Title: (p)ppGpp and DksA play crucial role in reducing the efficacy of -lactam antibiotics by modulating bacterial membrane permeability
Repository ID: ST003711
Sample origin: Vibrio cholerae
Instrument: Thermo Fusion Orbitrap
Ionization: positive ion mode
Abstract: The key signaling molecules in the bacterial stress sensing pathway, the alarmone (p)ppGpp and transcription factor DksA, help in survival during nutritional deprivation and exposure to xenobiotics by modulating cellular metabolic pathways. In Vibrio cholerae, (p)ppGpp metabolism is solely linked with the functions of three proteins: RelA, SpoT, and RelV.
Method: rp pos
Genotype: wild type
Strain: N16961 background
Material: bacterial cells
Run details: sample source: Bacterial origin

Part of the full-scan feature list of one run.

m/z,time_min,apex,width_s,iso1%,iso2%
332.2181,7.24,3.2e4,9,-,-
174.1125,7.24,2.5e4,7,-,-
235.0941,7.24,2.1e4,12,-,-
267.1803,7.24,1.9e4,11,-,-
128.1071,7.24,1.4e4,30,-,-
203.1066,7.24,7.3e3,60,-,-
280.0967,7.24,6.9e3,12,-,-
437.2359,7.27,5.0e4,5,-,-
415.2540,7.27,3.7e4,11,-,-
289.1622,7.27,2.0e4,11,-,-
183.1015,7.27,1.8e4,41,-,-
394.3470,7.27,7.1e3,60,-,-
142.9492,7.27,6.8e3,21,-,-
179.1061,7.27,6.6e3,32,-,-
171.0630,7.30,7.1e3,80,-,-
161.0809,7.30,6.8e3,19,-,-
252.1887,7.30,6.1e3,19,-,-
142.0863,7.30,6.0e3,16,-,-
150.0584,7.30,5.8e3,16,-,-
451.2183,7.32,2.1e4,7,-,-
181.0020,7.32,9.4e3,230,-,-
208.1777,7.32,7.2e3,62,-,-
179.0698,7.35,8.8e3,14,-,-
305.2687,7.35,8.6e3,173,-,-
213.0733,7.38,3.0e4,16,-,-
141.0909,7.38,2.6e4,7,-,-
215.1431,7.38,1.6e4,12,-,-
271.1693,7.38,1.1e4,14,-,-
169.0484,7.38,9.2e3,7,-,-
77.0598,7.38,7.2e3,14,-,-
125.1325,7.38,6.2e3,16,-,-
129.0911,7.44,3.1e4,507,-,-
196.2060,7.44,1.8e4,7,-,-
225.1122,7.44,1.1e4,21,-,-
279.1203,7.44,9.5e3,18,-,-
247.0941,7.44,8.9e3,11,-,-
110.1046,7.44,6.7e3,11,-,-
714.8575,7.47,5.4e4,5,-,-
459.2801,7.47,5.3e4,7,-,-
481.2621,7.47,5.1e4,7,-,-
